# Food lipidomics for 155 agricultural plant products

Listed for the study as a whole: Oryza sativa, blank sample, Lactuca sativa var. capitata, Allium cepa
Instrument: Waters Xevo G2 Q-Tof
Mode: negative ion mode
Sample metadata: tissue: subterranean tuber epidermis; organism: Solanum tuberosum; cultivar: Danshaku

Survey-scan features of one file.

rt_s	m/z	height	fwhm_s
552	320.720	3.0e2	4
552	137.031	1.1e2	2
553	300.207	5.0e2	2
553	119.948	2.0e2	2
553	106.044	1.9e2	1
553	696.485	1.9e2	3
553	136.051	1.6e2	2
554	138.019	1.5e2	4
554	160.841	1.1e2	2
554	324.708	1.7e2	2
554	197.809	3.8e2	4
554	182.838	1.7e2	4
555	324.718	1.2e2	2
555	146.969	3.3e2	4
555	187.947	1.5e2	3
556	669.469	1.9e2	2
556	121.041	1.8e2	1
556	221.842	2.0e2	2
556	146.965	3.6e2	4
557	120.055	1.7e2	1
557	197.807	4.4e2	1
557	696.471	2.6e2	2
557	199.802	1.8e2	2
557	200.858	1.7e2	2
557	101.935	3.6e2	1
557	219.853	3.0e2	2
558	197.815	4.5e2	2
558	671.468	4.5e2	4
558	320.716	4.1e2	4
558	106.041	2.3e2	2
558	699.507	1.5e2	3
558	127.055	1.2e2	2
558	139.010	1.5e2	1
559	191.860	1.2e2	1
559	144.877	5.3e2	2
559	146.879	1.2e2	2
559	159.895	1.2e2	3
560	696.454	1.5e2	2
560	670.450	1.3e2	2
560	187.943	3.0e2	1
560	159.976	1.5e2	3
560	293.186	1.2e2	2
561	146.969	4.8e2	2
561	142.884	3.2e2	3
562	199.807	1.5e2	3
562	324.716	3.8e2	3
562	197.813	2.8e2	1
562	1044.839	1.2e2	2
563	243.901	2.0e2	6
563	133.045	1.6e2	3
563	132.054	1.2e2	2
563	174.955	1.3e2	2
563	221.848	1.7e2	4
564	672.469	1.7e2	3
564	320.716	5.6e2	2
565	134.032	3.0e2	2
565	187.941	2.5e2	3
565	113.000	2.0e2	2
565	699.483	1.7e2	3
566	144.878	4.0e2	3
566	148.050	2.2e2	3
566	300.207	1.4e2	2
566	693.442	3.2e2	2
567	219.844	5.4e2	1
567	157.932	1.3e2	2
567	734.449	1.2e2	2
567	146.967	3.3e2	1
567	180.859	3.2e2	2
567	669.454	1.5e2	3
568	187.942	3.8e2	2
568	142.880	3.0e2	3
568	144.884	2.7e2	3
568	696.481	2.7e2	2
568	219.848	4.3e2	2
568	146.965	3.4e2	1
568	145.053	1.9e2	1
568	197.809	4.8e2	3
568	130.992	2.7e2	1
568	160.891	1.1e2	1
569	322.714	4.3e2	1
569	162.841	1.4e2	2
570	137.035	1.9e2	2
570	243.901	2.8e2	3
570	123.058	2.3e2	4
571	695.463	4.0e2	4
571	221.845	2.9e2	2
571	693.457	2.1e2	2
571	671.462	4.5e2	3
571	322.719	3.0e2	1
571	318.713	2.1e2	2
571	189.862	1.4e2	2
571	112.038	1.5e2	3
571	197.805	3.6e2	2
572	106.043	1.7e2	2
572	257.819	1.3e2	2
572	119.944	1.2e2	2
572	320.715	4.7e2	3
572	195.812	4.2e2	1
573	139.005	1.4e2	2
573	109.046	2.7e2	2
